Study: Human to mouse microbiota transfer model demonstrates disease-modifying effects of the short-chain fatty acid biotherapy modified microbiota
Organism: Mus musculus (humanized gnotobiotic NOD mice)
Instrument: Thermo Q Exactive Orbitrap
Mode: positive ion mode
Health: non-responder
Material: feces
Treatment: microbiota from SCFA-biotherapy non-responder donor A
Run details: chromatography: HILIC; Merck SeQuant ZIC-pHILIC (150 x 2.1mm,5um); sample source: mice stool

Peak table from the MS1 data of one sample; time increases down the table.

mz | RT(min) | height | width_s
251.1394 | 9.66 | 1.3e6 | 87
263.1134 | 9.66 | 1.2e6 | 25
701.4933 | 9.66 | 1.0e6 | 42
436.1836 | 9.68 | 3.2e6 | 17
228.1235 | 9.68 | 2.5e6 | 28
345.1658 | 9.68 | 1.9e6 | 40
266.1137 | 9.68 | 1.8e6 | 28
403.2557 | 9.68 | 1.8e6 | 34
142.0696 | 9.68 | 1.7e6 | 33
330.2141 | 9.68 | 1.6e6 | 19
360.2690 | 9.68 | 1.4e6 | 25
264.1233 | 9.68 | 1.2e6 | 23
253.1296 | 9.68 | 1.2e6 | 10
172.0609 | 9.68 | 1.1e6 | 26
250.1078 | 9.69 | 2.9e6 | 15
100.0394 | 9.69 | 1.4e6 | 14
370.1634 | 9.69 | 1.4e6 | 15
505.2626 | 9.69 | 1.2e6 | 15
235.0717 | 9.69 | 1.2e6 | 22
189.0956 | 9.69 | 1.2e6 | 26
177.0664 | 9.71 | 4.5e6 | 16
239.1141 | 9.71 | 3.1e6 | 21
238.0711 | 9.71 | 2.7e6 | 19
379.1501 | 9.71 | 1.2e6 | 29
247.1086 | 9.72 | 4.0e6 | 18
264.1451 | 9.72 | 3.7e6 | 29
344.1839 | 9.72 | 2.1e6 | 16
432.1503 | 9.72 | 1.1e6 | 68
319.1291 | 9.72 | 1.1e6 | 6
416.1548 | 9.74 | 2.3e6 | 48
371.1455 | 9.74 | 1.9e6 | 80
201.1067 | 9.74 | 1.2e6 | 24
329.1713 | 9.74 | 1.1e6 | 24
181.0978 | 9.75 | 1.1e6 | 13
404.1551 | 9.77 | 1.6e6 | 78
259.0802 | 9.78 | 1.9e6 | 64
212.1043 | 9.78 | 1.5e6 | 21
149.0812 | 9.78 | 1.3e6 | 15
460.3140 | 9.78 | 1.3e6 | 37
205.0712 | 9.78 | 1.1e6 | 44
293.1241 | 9.78 | 1.1e6 | 11
166.1074 | 9.80 | 1.2e6 | 18
192.0662 | 9.81 | 1.3e6 | 27
168.0773 | 9.81 | 1.1e6 | 15
260.0669 | 9.83 | 5.3e6 | 17
217.0716 | 9.83 | 3.1e6 | 28
336.1289 | 9.83 | 1.6e6 | 25
322.1503 | 9.83 | 1.3e6 | 21
335.1814 | 9.83 | 1.0e6 | 17
154.0978 | 9.84 | 4.7e6 | 18
311.1236 | 9.84 | 2.7e6 | 31
414.1391 | 9.84 | 2.4e6 | 33
309.1071 | 9.84 | 2.2e6 | 40
377.1350 | 9.84 | 1.7e6 | 15
501.3409 | 9.84 | 1.4e6 | 31
439.1741 | 9.84 | 1.1e6 | 18
410.1570 | 9.84 | 1.1e6 | 15
253.0936 | 9.86 | 3.7e6 | 17
202.0717 | 9.86 | 1.8e6 | 26
113.0347 | 9.86 | 1.4e6 | 15
118.0653 | 9.86 | 1.2e6 | 14
245.0773 | 9.86 | 1.1e6 | 9
223.1083 | 9.86 | 1.1e6 | 33
154.0868 | 9.87 | 5.0e6 | 15
164.0747 | 9.87 | 2.2e6 | 14
423.2610 | 9.87 | 1.4e6 | 36
444.1866 | 9.87 | 1.3e6 | 19
381.1334 | 9.87 | 1.2e6 | 40
161.0925 | 9.87 | 1.1e6 | 10
307.1415 | 9.87 | 1.0e6 | 12
167.0378 | 9.89 | 4.0e6 | 29
320.1345 | 9.89 | 2.8e6 | 32
316.1015 | 9.89 | 1.5e6 | 16
209.0926 | 9.89 | 1.2e6 | 34
305.1713 | 9.90 | 4.8e6 | 22
309.1810 | 9.90 | 3.3e6 | 18
129.1049 | 9.90 | 3.1e6 | 15
362.1816 | 9.90 | 2.0e6 | 42
421.3071 | 9.90 | 1.3e6 | 33
280.1043 | 9.90 | 1.3e6 | 42
187.0912 | 9.90 | 1.2e6 | 15
103.0543 | 9.90 | 1.2e6 | 13
701.4940 | 9.90 | 1.1e6 | 9
368.1336 | 9.92 | 2.8e6 | 22
392.1828 | 9.92 | 2.4e6 | 26
183.0770 | 9.92 | 2.0e6 | 44
332.1705 | 9.92 | 1.6e6 | 23
415.1724 | 9.92 | 1.5e6 | 85
307.0983 | 9.92 | 1.1e6 | 5
149.0601 | 9.92 | 1.1e6 | 13
276.1084 | 9.93 | 3.6e6 | 49
237.1601 | 9.93 | 1.8e6 | 15
270.1097 | 9.93 | 1.4e6 | 24
209.1288 | 9.93 | 1.3e6 | 24
315.1053 | 9.93 | 1.1e6 | 67
171.0655 | 9.93 | 1.0e6 | 29
294.1201 | 9.95 | 2.7e6 | 53
208.0833 | 9.95 | 2.0e6 | 22
126.0665 | 9.95 | 1.6e6 | 13
395.1820 | 9.95 | 1.2e6 | 45
